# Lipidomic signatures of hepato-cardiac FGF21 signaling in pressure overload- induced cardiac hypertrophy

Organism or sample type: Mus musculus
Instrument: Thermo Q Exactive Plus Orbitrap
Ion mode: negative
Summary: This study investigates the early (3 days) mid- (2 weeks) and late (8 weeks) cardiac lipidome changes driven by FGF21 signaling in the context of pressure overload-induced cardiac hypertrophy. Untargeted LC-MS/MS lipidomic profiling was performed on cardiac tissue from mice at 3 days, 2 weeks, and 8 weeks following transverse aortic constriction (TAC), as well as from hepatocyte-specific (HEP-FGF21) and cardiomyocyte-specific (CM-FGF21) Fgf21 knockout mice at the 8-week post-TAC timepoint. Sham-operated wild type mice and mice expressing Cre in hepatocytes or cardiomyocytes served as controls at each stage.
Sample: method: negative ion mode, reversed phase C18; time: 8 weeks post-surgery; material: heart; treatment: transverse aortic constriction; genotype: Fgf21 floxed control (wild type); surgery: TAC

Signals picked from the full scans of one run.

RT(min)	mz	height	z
18.99	229.1191	1.3e5	-
18.99	272.1258	1.3e5	-
18.99	200.1033	1.2e5	-
18.99	176.9972	1.1e5	-
18.99	404.1055	1.0e5	-
18.99	281.0258	8.9e4	-
18.99	249.9783	8.8e4	-
18.99	223.0196	8.7e4	-
18.99	171.0065	8.6e4	-
18.99	361.0141	8.6e4	-
18.99	527.0351	8.0e4	-
18.99	228.1351	7.7e4	-
18.99	169.0071	7.5e4	-
18.99	202.1078	7.5e4	-
18.99	258.1463	7.2e4	-
18.99	215.1033	7.2e4	-
18.99	164.9958	7.0e4	-
18.99	224.9983	6.8e4	-
18.99	243.1351	6.4e4	-
18.99	207.0080	6.3e4	-
18.99	253.0106	6.1e4	-
18.99	280.1307	6.1e4	-
19.00	174.0762	2.0e5	-
19.00	281.1624	1.8e5	-
19.00	188.0920	1.5e5	-
19.00	221.0242	1.1e5	-
19.00	295.1780	1.0e5	-
19.00	225.0877	1.0e5	-
19.00	227.1034	9.6e4	-
19.00	172.0605	8.8e4	-
19.00	173.0445	7.4e4	-
19.00	170.0813	6.7e4	-
19.00	231.0872	6.3e4	-
19.02	184.0970	2.9e5	-
19.02	280.1671	1.2e5	-
19.02	249.1246	1.1e5	-
19.02	255.1352	1.0e5	-
19.02	269.1512	9.4e4	-
19.02	211.1083	8.9e4	-
19.02	246.1248	8.3e4	-
